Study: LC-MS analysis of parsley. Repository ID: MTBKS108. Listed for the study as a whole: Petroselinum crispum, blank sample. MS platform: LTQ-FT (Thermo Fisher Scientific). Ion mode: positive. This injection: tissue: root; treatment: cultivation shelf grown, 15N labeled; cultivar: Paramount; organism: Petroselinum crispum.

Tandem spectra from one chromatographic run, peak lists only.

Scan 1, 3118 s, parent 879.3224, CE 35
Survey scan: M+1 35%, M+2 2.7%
```text
601.3405 = 20
602.3200 = 5
619.2652 = 51
620.3798 = 9
731.3692 = 73
732.4031 = 14
749.3073 = 100
750.3233 = 15
861.3973 = 42
862.4308 = 8
```

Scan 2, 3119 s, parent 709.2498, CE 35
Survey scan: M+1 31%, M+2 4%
```text
207.0503 = 29
322.1982 = 100
323.3144 = 43
359.0765 = 29
440.2618 = 61
643.2290 = 29
644.4822 = 29
673.3118 = 30
690.4647 = 67
691.4770 = 86
```

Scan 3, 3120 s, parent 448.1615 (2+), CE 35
```text
311.1422 = 7
331.1218 = 4
365.0541 = 13
374.0644 = 100
382.5529 = 8
383.1946 = 19
409.5826 = 4
410.2847 = 9
439.0364 = 86
567.3641 = 6
```

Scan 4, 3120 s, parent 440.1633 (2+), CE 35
```text
301.5551 = 13
302.2690 = 12
323.6069 = 8
324.4105 = 7
366.9792 = 97
367.8533 = 5
375.9278 = 100
376.7417 = 4
402.9601 = 17
432.0364 = 7
```

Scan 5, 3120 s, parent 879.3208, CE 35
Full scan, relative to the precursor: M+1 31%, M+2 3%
```text
601.2781 = 24
619.2828 = 51
620.3708 = 10
713.3567 = 5
731.3516 = 74
732.4319 = 15
749.2986 = 100
750.3941 = 18
861.3979 = 38
862.3792 = 8
```

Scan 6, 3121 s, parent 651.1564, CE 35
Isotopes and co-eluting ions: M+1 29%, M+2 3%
```text
271.0882 = 100
272.1823 = 19
403.2306 = 2
433.1687 = 6
434.2038 = 2
475.2020 = 4
519.1534 = 68
520.1309 = 22
565.1588 = 6
566.1764 = 2
```

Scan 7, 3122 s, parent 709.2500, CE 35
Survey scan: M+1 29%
```text
207.1789 = 46
322.1071 = 100
323.3978 = 23
340.3976 = 20
366.3501 = 22
494.2234 = 19
644.4410 = 26
678.7713 = 26
690.3990 = 73
691.4779 = 68
```

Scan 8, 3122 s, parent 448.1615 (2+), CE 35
```text
311.2099 = 7
322.1707 = 3
331.1407 = 4
365.3118 = 7
374.0606 = 100
382.9964 = 26
401.1665 = 4
410.0111 = 10
439.0367 = 82
567.3579 = 6
```

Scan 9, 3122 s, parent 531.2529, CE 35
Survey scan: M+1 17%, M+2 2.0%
```text
251.0778 = 9
261.1900 = 9
383.2581 = 4
401.1100 = 11
455.2836 = 3
465.9878 = 4
473.2978 = 100
503.3591 = 5
512.7867 = 4
513.4143 = 97
```

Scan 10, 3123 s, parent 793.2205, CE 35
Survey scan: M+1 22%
```text
271.1598 = 81
313.1573 = 1
433.2112 = 12
475.2574 = 3
501.2170 = 2
505.3873 = 2
519.1631 = 100
545.3259 = 5
707.3244 = 3
775.1956 = 5
```

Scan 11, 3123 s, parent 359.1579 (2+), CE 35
```text
131.0216 = 25
219.9818 = 17
242.0167 = 11
285.0162 = 25
293.9083 = 100
321.0021 = 42
350.0269 = 82
439.3290 = 12
557.3270 = 11
569.3505 = 18
```

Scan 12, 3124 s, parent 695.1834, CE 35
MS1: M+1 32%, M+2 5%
```text
299.1086 = 7
300.2239 = 2
315.1386 = 100
447.2661 = 2
477.1639 = 4
519.1592 = 4
545.2934 = 2
563.1395 = 47
609.1550 = 7
677.2399 = 2
```

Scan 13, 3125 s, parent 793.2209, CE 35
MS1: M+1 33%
```text
271.0570 = 80
313.1666 = 1
433.1093 = 10
475.2337 = 4
501.2221 = 1
519.1457 = 100
545.3137 = 5
707.2562 = 3
774.6503 = 1
775.2787 = 3
```

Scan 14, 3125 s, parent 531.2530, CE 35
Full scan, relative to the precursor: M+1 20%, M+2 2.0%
```text
251.2428 = 4
253.2131 = 4
261.2101 = 17
383.2753 = 7
409.3085 = 4
466.9697 = 9
473.2742 = 97
495.2388 = 4
513.3602 = 100
521.8904 = 5
```

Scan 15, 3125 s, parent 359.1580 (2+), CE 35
```text
130.9857 = 22
161.0859 = 11
219.9581 = 15
241.9976 = 10
293.8378 = 100
294.7801 = 11
320.8959 = 30
349.8888 = 84
439.2495 = 11
568.3469 = 13
```

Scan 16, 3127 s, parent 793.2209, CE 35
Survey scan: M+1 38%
```text
271.0752 = 76
313.1671 = 1
433.1149 = 10
475.2447 = 3
501.2289 = 2
505.2197 = 1
519.1372 = 100
545.2640 = 5
707.2796 = 3
775.3730 = 2
```

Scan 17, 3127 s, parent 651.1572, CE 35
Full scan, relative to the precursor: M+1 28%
```text
271.0911 = 100
403.1432 = 2
433.1620 = 5
475.1954 = 3
501.2756 = 1
519.1334 = 68
565.3047 = 6
633.2900 = 2
```

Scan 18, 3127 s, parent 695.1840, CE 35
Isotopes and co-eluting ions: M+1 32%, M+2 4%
```text
299.1061 = 7
300.1292 = 2
315.1069 = 100
447.1359 = 3
477.2071 = 3
519.2715 = 3
545.3196 = 1
563.1121 = 51
609.1138 = 6
677.2454 = 1
```

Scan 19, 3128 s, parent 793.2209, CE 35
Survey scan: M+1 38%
```text
271.1049 = 67
272.1814 = 4
433.1555 = 8
475.2096 = 3
501.2474 = 2
519.1784 = 100
520.1652 = 7
545.2582 = 6
707.1755 = 2
775.2134 = 3
```

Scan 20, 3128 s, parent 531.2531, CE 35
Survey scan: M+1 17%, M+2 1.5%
```text
247.1541 = 3
251.0682 = 7
261.2010 = 26
383.1760 = 11
401.3411 = 6
457.5394 = 3
473.2661 = 100
485.2055 = 4
487.3438 = 4
513.2929 = 100
```

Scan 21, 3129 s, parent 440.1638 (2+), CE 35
```text
301.3034 = 22
310.2493 = 2
311.1163 = 4
323.3320 = 14
366.3477 = 100
375.2997 = 82
402.3359 = 16
431.3933 = 12
569.2372 = 4
601.2365 = 3
```

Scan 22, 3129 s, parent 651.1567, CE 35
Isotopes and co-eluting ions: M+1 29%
```text
271.0855 = 100
403.1960 = 2
433.0656 = 5
475.1702 = 4
501.2382 = 1
519.1563 = 67
565.1717 = 6
633.0275 = 2
```

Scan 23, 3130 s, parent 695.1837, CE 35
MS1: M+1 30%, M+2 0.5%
```text
271.1949 = 1
299.1220 = 6
300.2369 = 2
315.1292 = 100
447.2449 = 3
477.1741 = 3
519.3109 = 3
563.1415 = 56
609.1898 = 5
677.1235 = 1
```

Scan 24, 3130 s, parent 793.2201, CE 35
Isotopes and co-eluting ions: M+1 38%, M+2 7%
```text
271.1113 = 66
272.1952 = 3
433.1211 = 8
475.1599 = 3
501.1381 = 2
519.1530 = 100
520.1766 = 5
545.2419 = 4
707.2094 = 2
775.2828 = 2
```

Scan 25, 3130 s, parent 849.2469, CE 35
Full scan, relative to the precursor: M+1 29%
```text
271.1425 = 40
433.1802 = 7
519.2338 = 100
565.3058 = 9
583.2003 = 7
601.2363 = 2
787.2763 = 24
813.3132 = 7
830.6500 = 18
831.3403 = 49
```

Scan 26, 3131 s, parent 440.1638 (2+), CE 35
```text
301.3071 = 19
310.1604 = 2
311.1810 = 5
323.3208 = 10
366.3304 = 100
375.2802 = 74
402.3108 = 13
431.2866 = 13
569.1996 = 3
601.3340 = 3
```

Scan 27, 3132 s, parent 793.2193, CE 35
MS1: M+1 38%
```text
271.1226 = 70
272.1950 = 3
433.1232 = 9
475.1440 = 3
501.1702 = 2
519.1815 = 100
520.1761 = 7
545.2308 = 5
707.2148 = 3
775.2463 = 3
```

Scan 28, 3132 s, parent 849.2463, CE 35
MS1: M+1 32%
```text
271.0879 = 42
433.1783 = 9
519.1813 = 100
520.2214 = 3
565.2474 = 8
583.2424 = 6
787.2665 = 24
813.1890 = 7
830.4474 = 7
831.1703 = 51
```

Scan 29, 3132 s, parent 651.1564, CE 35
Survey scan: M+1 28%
```text
271.1171 = 100
272.1824 = 19
403.2570 = 3
433.0976 = 5
475.1829 = 3
519.1565 = 67
520.1345 = 20
565.1024 = 6
566.1082 = 2
633.1495 = 2
```

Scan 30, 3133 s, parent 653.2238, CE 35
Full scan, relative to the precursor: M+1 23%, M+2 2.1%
```text
271.0487 = 100
272.1058 = 98
273.1722 = 34
323.2706 = 8
434.2253 = 8
519.3652 = 35
520.2423 = 79
521.1934 = 58
623.0922 = 8
635.4230 = 14
```

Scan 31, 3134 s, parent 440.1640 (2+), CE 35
```text
301.2717 = 18
310.5937 = 3
311.2396 = 5
323.3069 = 12
366.3490 = 100
375.3097 = 71
402.3543 = 13
431.2630 = 13
569.2359 = 4
601.2540 = 3
```

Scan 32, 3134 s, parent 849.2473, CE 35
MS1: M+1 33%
```text
271.1337 = 39
433.1812 = 7
475.1968 = 2
519.1482 = 100
565.1678 = 9
583.2306 = 4
787.3066 = 25
813.1505 = 4
830.4339 = 6
831.3006 = 59
```

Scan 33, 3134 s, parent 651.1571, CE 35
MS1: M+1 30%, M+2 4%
```text
271.0940 = 100
272.1938 = 29
403.3184 = 2
433.0878 = 5
434.1935 = 2
475.2064 = 3
519.2070 = 65
520.2627 = 27
565.0915 = 5
566.1430 = 3
```

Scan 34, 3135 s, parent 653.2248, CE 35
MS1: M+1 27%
```text
271.0787 = 100
272.1559 = 98
273.1751 = 34
323.2424 = 11
519.3522 = 24
520.1668 = 68
521.2040 = 62
566.2142 = 9
567.2056 = 9
635.3212 = 15
```

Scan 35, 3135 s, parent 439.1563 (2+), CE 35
```text
310.2355 = 4
311.2284 = 8
365.2018 = 39
373.5559 = 7
374.1707 = 26
392.2843 = 4
401.1964 = 15
420.6295 = 4
430.0708 = 100
567.3494 = 8
```

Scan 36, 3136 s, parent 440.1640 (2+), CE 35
```text
259.2330 = 3
301.1083 = 20
311.1795 = 7
323.1347 = 13
366.2175 = 100
375.1743 = 70
402.1862 = 12
431.1913 = 13
569.2289 = 4
601.3547 = 5
```

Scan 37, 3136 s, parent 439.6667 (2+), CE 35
```text
300.5238 = 13
301.1915 = 10
311.1899 = 14
365.1100 = 29
365.8676 = 97
374.4874 = 83
375.2984 = 11
401.4368 = 31
430.3305 = 100
567.3075 = 11
```

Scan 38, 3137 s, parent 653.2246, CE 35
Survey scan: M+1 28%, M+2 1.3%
```text
271.0950 = 100
272.0928 = 82
273.1228 = 31
313.1421 = 7
323.2022 = 9
519.0907 = 19
520.2104 = 69
521.1630 = 59
634.7581 = 12
635.4376 = 12
```

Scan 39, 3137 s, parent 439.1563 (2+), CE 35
```text
310.1757 = 4
311.1972 = 8
365.0370 = 39
365.7479 = 7
374.0611 = 32
374.7314 = 4
401.0324 = 23
421.3233 = 6
430.0847 = 100
567.2795 = 6
```

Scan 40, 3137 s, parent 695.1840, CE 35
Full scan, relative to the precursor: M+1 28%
```text
299.0953 = 6
300.1720 = 3
315.1649 = 100
316.2336 = 13
447.2750 = 5
477.1209 = 1
519.3529 = 1
563.1439 = 51
564.1599 = 11
609.1231 = 2
```

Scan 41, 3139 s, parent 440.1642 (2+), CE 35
```text
301.1520 = 17
311.0876 = 6
323.1933 = 10
366.1794 = 100
366.8310 = 3
375.1652 = 67
402.1139 = 12
431.2925 = 11
569.2210 = 5
601.2436 = 3
```

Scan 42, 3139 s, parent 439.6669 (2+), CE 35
```text
311.1500 = 16
365.5435 = 100
366.2676 = 22
374.3064 = 43
374.9579 = 45
401.1563 = 16
401.8435 = 12
430.1792 = 78
430.7937 = 18
567.2711 = 14
```

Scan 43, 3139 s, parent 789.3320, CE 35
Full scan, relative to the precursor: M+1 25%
```text
659.3394 = 1
679.1187 = 1
745.2862 = 1
756.3103 = 19
757.3159 = 100
759.2150 = 1
770.4475 = 1
771.2476 = 2
```

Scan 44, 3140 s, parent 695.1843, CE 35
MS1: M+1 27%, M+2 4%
```text
299.0907 = 5
300.1806 = 3
315.1176 = 100
316.2067 = 12
357.2269 = 1
447.2430 = 5
563.1022 = 55
564.2551 = 10
609.1094 = 2
677.2347 = 2
```

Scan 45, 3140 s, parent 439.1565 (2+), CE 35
```text
311.1113 = 13
365.1614 = 50
374.1694 = 41
392.2698 = 6
400.5871 = 7
401.2257 = 15
421.3565 = 6
430.0962 = 100
567.2814 = 12
747.2374 = 4
```

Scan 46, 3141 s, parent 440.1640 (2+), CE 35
```text
301.1758 = 19
311.1865 = 6
323.1664 = 12
366.1918 = 100
375.1521 = 66
402.1644 = 15
421.3442 = 2
431.2510 = 12
569.1729 = 4
601.2686 = 4
```

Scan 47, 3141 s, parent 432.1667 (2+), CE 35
```text
180.9698 = 19
277.2745 = 13
293.1936 = 9
311.1656 = 27
358.2678 = 14
366.9961 = 100
423.0488 = 30
552.4745 = 13
553.3118 = 53
587.3197 = 12
```

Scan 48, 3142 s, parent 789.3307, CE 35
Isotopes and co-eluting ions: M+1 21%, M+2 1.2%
```text
627.5522 = 1
736.8635 = 1
744.2859 = 1
756.5366 = 49
757.3459 = 100
770.1793 = 2
771.2131 = 3
```

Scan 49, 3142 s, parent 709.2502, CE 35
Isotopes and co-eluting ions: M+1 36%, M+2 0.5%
```text
207.2089 = 6
322.2037 = 6
325.2925 = 9
548.4808 = 8
647.6566 = 6
649.4579 = 6
678.6916 = 9
679.4171 = 7
691.4249 = 100
692.6717 = 25
```

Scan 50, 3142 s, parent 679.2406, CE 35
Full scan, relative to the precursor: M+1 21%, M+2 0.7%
```text
311.2103 = 55
323.1732 = 25
339.1040 = 19
499.3148 = 14
525.2503 = 12
635.4056 = 40
643.3841 = 23
647.3453 = 13
649.1069 = 29
661.0519 = 100
```

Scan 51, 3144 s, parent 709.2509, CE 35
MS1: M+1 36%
```text
207.1299 = 19
310.2796 = 14
322.2198 = 40
340.1089 = 21
369.1772 = 11
647.4960 = 15
673.5156 = 15
679.1372 = 18
690.4699 = 18
691.4752 = 100
```

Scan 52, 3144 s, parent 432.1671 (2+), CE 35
```text
181.0428 = 21
277.1186 = 20
311.1214 = 32
358.2329 = 13
367.0251 = 100
422.6469 = 10
423.3354 = 26
552.2390 = 12
553.2995 = 72
587.3741 = 12
```

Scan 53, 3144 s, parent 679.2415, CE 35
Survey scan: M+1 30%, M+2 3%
```text
207.0634 = 22
311.1649 = 54
321.0709 = 22
323.3366 = 38
339.2017 = 37
353.1937 = 19
613.2930 = 17
635.3655 = 28
649.3321 = 39
661.3026 = 100
```

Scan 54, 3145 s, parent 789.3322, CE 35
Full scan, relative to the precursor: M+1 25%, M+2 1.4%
```text
756.3384 = 29
757.2978 = 100
771.2379 = 4
```

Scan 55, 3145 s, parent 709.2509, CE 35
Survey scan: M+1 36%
```text
322.1274 = 7
323.2208 = 14
351.2246 = 9
369.2323 = 6
529.2509 = 8
665.3378 = 6
674.6935 = 10
679.4229 = 11
691.4710 = 100
692.5943 = 42
```

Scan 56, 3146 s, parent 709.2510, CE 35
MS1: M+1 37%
```text
207.1276 = 22
310.0533 = 28
322.2689 = 56
323.1558 = 10
385.2672 = 12
663.5649 = 12
678.2475 = 11
679.0741 = 13
690.7151 = 19
691.5427 = 100
```

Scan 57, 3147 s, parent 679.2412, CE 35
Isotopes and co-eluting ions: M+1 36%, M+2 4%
```text
311.1332 = 100
321.1562 = 47
323.2375 = 87
325.2740 = 22
339.0538 = 71
635.2772 = 37
643.3596 = 22
649.2432 = 44
660.0139 = 26
661.2621 = 75
```

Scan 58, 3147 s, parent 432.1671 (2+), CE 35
```text
181.0504 = 23
277.1824 = 20
293.1737 = 7
311.2036 = 30
358.0313 = 16
367.0169 = 100
423.0541 = 36
552.3276 = 9
553.3021 = 70
587.3759 = 13
```

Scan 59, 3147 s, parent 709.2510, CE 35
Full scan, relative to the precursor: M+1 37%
```text
322.3274 = 8
440.2801 = 7
547.4121 = 14
647.4329 = 14
663.5847 = 8
671.8716 = 9
672.9747 = 8
679.3365 = 11
691.4579 = 100
692.5773 = 42
```

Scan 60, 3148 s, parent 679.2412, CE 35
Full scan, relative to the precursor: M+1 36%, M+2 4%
```text
311.0814 = 53
321.1354 = 73
323.2422 = 67
339.0358 = 78
340.0737 = 23
635.3440 = 88
636.2899 = 29
649.1862 = 36
661.2393 = 100
662.2867 = 64
```

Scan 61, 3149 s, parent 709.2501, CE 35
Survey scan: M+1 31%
```text
322.1841 = 34
340.0992 = 13
547.2011 = 13
579.6324 = 11
647.4191 = 11
649.5625 = 11
678.7657 = 12
690.9660 = 74
691.6439 = 100
694.6907 = 15
```

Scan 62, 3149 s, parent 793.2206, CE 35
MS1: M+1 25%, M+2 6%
```text
271.1424 = 92
433.1871 = 5
475.2011 = 2
519.1281 = 100
520.1860 = 7
545.2868 = 13
556.1915 = 2
662.2171 = 2
760.3511 = 8
775.2673 = 4
```

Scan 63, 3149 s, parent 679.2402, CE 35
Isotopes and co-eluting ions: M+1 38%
```text
321.1413 = 39
323.0298 = 78
339.1080 = 68
503.4169 = 37
635.4467 = 84
636.4236 = 27
643.2734 = 42
648.9442 = 48
661.2619 = 100
662.3889 = 79
```

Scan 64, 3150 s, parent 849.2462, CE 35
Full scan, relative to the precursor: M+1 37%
```text
271.1802 = 44
433.1081 = 5
519.2023 = 100
520.2564 = 9
565.1967 = 5
583.2596 = 5
601.2615 = 3
787.2109 = 11
831.1801 = 39
832.1899 = 5
```

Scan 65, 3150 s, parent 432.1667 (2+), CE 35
```text
180.9865 = 26
277.2821 = 18
311.1383 = 33
358.1485 = 16
367.1516 = 100
367.8468 = 20
423.2885 = 39
553.3249 = 64
554.4045 = 13
587.2882 = 15
```

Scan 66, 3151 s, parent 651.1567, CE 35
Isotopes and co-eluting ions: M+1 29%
```text
271.0895 = 100
403.1061 = 2
433.1729 = 4
475.1257 = 4
501.1906 = 2
519.1686 = 66
565.1860 = 7
633.3074 = 1
```

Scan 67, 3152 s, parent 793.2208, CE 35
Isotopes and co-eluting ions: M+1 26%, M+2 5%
```text
271.1599 = 100
433.1656 = 3
475.1541 = 3
501.1355 = 2
519.1187 = 98
520.2748 = 3
545.2297 = 13
760.4464 = 6
774.5331 = 3
775.3183 = 6
```

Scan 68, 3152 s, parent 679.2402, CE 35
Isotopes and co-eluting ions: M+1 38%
```text
311.2294 = 42
323.1262 = 83
339.0927 = 100
503.5026 = 44
635.3751 = 52
649.0914 = 39
650.1428 = 34
661.4675 = 88
662.3653 = 90
670.6546 = 49
```

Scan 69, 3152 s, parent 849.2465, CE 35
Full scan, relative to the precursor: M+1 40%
```text
271.0903 = 40
433.1752 = 6
519.1563 = 100
520.2199 = 10
565.3128 = 5
583.3449 = 6
787.2094 = 8
813.2090 = 4
831.1566 = 31
832.1719 = 7
```

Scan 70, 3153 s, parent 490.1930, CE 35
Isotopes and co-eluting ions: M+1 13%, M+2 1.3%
```text
183.9920 = 17
193.0671 = 16
225.1181 = 100
272.8469 = 3
333.2194 = 13
425.0523 = 8
471.3930 = 3
472.4048 = 6
473.1938 = 4
480.8797 = 4
```

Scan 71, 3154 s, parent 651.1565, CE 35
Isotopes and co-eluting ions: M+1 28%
```text
271.0598 = 100
403.1194 = 2
433.1539 = 5
475.2060 = 3
501.1899 = 1
519.1212 = 65
565.1418 = 6
607.2184 = 1
633.3752 = 2
```

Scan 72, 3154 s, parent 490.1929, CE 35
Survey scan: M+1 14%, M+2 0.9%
```text
169.0901 = 6
184.0286 = 19
193.0411 = 23
225.0957 = 100
333.1978 = 15
416.0284 = 4
419.0917 = 4
420.0247 = 3
472.4101 = 7
473.2445 = 6
```

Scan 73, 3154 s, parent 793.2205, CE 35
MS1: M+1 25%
```text
271.0958 = 100
433.1842 = 4
475.2965 = 2
519.1202 = 96
520.0960 = 2
545.2961 = 8
556.3271 = 3
627.2509 = 2
760.3812 = 4
775.2230 = 7
```

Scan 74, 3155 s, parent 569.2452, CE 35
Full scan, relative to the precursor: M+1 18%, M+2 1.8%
```text
259.1650 = 100
276.1065 = 7
277.1562 = 43
389.3903 = 19
421.2751 = 12
439.4418 = 5
465.2560 = 11
493.2874 = 30
550.5759 = 11
551.3453 = 32
```

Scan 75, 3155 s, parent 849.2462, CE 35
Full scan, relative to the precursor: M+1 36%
```text
271.0638 = 46
272.0633 = 4
433.1071 = 5
519.1588 = 100
520.2221 = 13
565.3961 = 4
583.2697 = 3
787.2628 = 8
831.1968 = 26
832.3400 = 9
```

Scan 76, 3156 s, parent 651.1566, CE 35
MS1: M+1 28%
```text
271.1072 = 100
313.2592 = 1
403.2809 = 3
433.2094 = 6
475.1425 = 3
501.1360 = 2
519.1701 = 64
565.0788 = 7
632.9798 = 1
```

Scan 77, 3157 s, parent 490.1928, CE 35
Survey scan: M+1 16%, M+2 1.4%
```text
169.0738 = 6
184.0698 = 13
193.1273 = 16
225.0186 = 100
315.1199 = 2
333.2039 = 10
419.0404 = 5
455.0439 = 3
473.0627 = 7
481.3033 = 2
```

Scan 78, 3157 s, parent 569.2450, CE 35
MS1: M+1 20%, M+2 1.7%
```text
259.1937 = 100
277.1822 = 43
389.3065 = 16
421.3697 = 13
429.3367 = 5
465.3578 = 9
492.8362 = 8
493.4521 = 23
550.3480 = 8
551.3328 = 35
```

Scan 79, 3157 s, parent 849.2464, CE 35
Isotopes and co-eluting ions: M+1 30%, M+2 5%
```text
271.0446 = 56
313.2644 = 3
433.2125 = 5
519.2020 = 100
561.3534 = 2
583.3181 = 3
601.2781 = 3
787.2261 = 11
813.1829 = 3
831.1879 = 32
```

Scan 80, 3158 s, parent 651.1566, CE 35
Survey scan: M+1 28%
```text
271.0619 = 100
272.1653 = 25
433.1292 = 5
434.1130 = 2
475.1218 = 4
519.1717 = 60
520.2238 = 26
565.1133 = 6
566.1751 = 3
633.3272 = 3
```

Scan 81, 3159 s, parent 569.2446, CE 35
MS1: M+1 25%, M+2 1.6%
```text
259.1778 = 100
277.1522 = 38
319.2531 = 4
389.2649 = 16
421.1915 = 14
439.2424 = 5
465.3088 = 8
493.2640 = 28
550.4014 = 7
551.3337 = 33
```

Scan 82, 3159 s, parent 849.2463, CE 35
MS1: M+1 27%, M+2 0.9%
```text
271.0895 = 59
433.2333 = 7
475.2905 = 2
519.1611 = 100
583.2613 = 6
601.2905 = 5
787.1804 = 9
813.2407 = 2
830.6074 = 8
831.3572 = 27
```

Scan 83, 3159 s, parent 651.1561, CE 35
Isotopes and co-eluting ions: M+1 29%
```text
271.0857 = 100
272.1375 = 19
403.2019 = 2
433.0727 = 4
475.1523 = 4
519.1290 = 62
520.1473 = 21
565.1640 = 7
566.2770 = 3
633.1865 = 2
```

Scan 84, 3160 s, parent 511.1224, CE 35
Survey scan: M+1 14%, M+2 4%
```text
287.1261 = 3
377.1467 = 2
381.2161 = 3
423.4681 = 2
425.2198 = 2
451.0194 = 3
467.2744 = 100
492.2969 = 5
493.3654 = 7
502.3592 = 4
```

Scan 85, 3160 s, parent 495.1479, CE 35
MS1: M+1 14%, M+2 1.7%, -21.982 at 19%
```text
227.1052 = 3
247.1127 = 6
271.0775 = 4
409.3050 = 8
433.4116 = 1
451.2301 = 100
477.3313 = 1
480.2399 = 2
```

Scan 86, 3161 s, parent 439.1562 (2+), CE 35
```text
284.0766 = 8
300.0913 = 5
311.0845 = 9
322.1069 = 15
365.1532 = 55
374.0811 = 100
401.1125 = 28
430.1377 = 56
567.2872 = 10
747.3200 = 5
```

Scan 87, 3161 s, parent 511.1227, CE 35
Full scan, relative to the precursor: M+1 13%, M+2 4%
```text
263.1688 = 2
325.3390 = 2
335.2798 = 1
381.1805 = 2
425.0853 = 6
433.3533 = 1
467.2391 = 100
468.0235 = 2
484.3599 = 3
493.1783 = 15
```

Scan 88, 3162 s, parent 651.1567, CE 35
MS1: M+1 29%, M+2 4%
```text
271.1037 = 100
272.1718 = 21
403.1924 = 2
433.1499 = 6
434.1434 = 2
475.2330 = 4
519.1285 = 65
520.1395 = 22
565.1570 = 6
566.2120 = 3
```

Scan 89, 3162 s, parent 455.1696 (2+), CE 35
```text
311.1985 = 16
365.0857 = 4
374.2597 = 21
381.1558 = 87
390.1509 = 66
417.2765 = 16
437.2540 = 13
439.1779 = 100
567.2363 = 5
599.3397 = 11
```

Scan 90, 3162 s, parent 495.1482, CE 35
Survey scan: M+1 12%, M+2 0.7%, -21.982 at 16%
```text
227.1053 = 3
247.1346 = 5
271.0718 = 5
409.2919 = 8
433.2271 = 2
451.2088 = 100
480.1374 = 2
```

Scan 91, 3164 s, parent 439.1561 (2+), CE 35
```text
284.1931 = 5
300.1782 = 5
311.1264 = 7
322.1716 = 14
365.0896 = 52
374.0946 = 100
401.0953 = 28
430.1020 = 50
567.1638 = 14
747.3484 = 5
```

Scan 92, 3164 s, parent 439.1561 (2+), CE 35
```text
300.9459 = 15
322.5196 = 12
323.3013 = 8
365.9251 = 100
374.5328 = 90
375.2211 = 55
401.5343 = 17
402.1897 = 12
430.6975 = 29
431.4322 = 6
```

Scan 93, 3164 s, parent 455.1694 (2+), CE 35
```text
311.0151 = 21
338.1169 = 6
374.2784 = 16
381.1434 = 100
390.0809 = 47
417.2033 = 11
437.1663 = 11
439.1365 = 83
446.2364 = 7
599.2371 = 12
```

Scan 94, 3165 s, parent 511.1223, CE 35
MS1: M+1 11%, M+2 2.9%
```text
205.8615 = 2
286.9332 = 2
420.3519 = 3
436.7469 = 3
467.2330 = 100
472.4310 = 5
473.3841 = 3
488.8495 = 2
492.5012 = 2
493.3017 = 15
```

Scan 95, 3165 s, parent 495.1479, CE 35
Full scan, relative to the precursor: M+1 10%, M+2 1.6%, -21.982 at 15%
```text
227.0271 = 4
247.1040 = 5
271.0840 = 4
409.2634 = 9
433.2712 = 2
436.2859 = 1
451.2358 = 100
480.2322 = 2
```

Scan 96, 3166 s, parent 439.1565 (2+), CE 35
```text
130.9126 = 6
284.1298 = 8
300.0914 = 7
311.1781 = 10
322.0434 = 14
365.1195 = 51
374.0476 = 100
401.0565 = 33
430.0705 = 44
567.2612 = 16
```

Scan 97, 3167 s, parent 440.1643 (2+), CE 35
```text
301.2356 = 15
322.4915 = 11
323.2543 = 13
365.5954 = 57
366.2443 = 81
374.5549 = 100
375.2125 = 75
401.8966 = 38
430.6089 = 32
431.2595 = 13
```

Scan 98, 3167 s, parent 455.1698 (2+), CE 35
```text
311.1870 = 16
338.1976 = 4
374.1185 = 12
381.1382 = 100
390.1445 = 44
417.1683 = 16
437.3033 = 7
439.1290 = 44
567.2733 = 5
599.1949 = 14
```

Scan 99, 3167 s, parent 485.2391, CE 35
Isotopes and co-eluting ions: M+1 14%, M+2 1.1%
```text
219.1797 = 55
237.1931 = 15
307.2392 = 16
419.6558 = 25
439.3385 = 15
440.9182 = 6
457.3733 = 7
466.7737 = 18
467.4147 = 100
476.4690 = 7
```

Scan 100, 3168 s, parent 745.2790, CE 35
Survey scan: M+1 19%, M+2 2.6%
```text
435.2599 = 9
579.4502 = 10
596.1664 = 7
597.3766 = 54
614.3066 = 8
615.3637 = 8
669.3912 = 5
704.1920 = 5
726.4385 = 31
727.3297 = 100
```
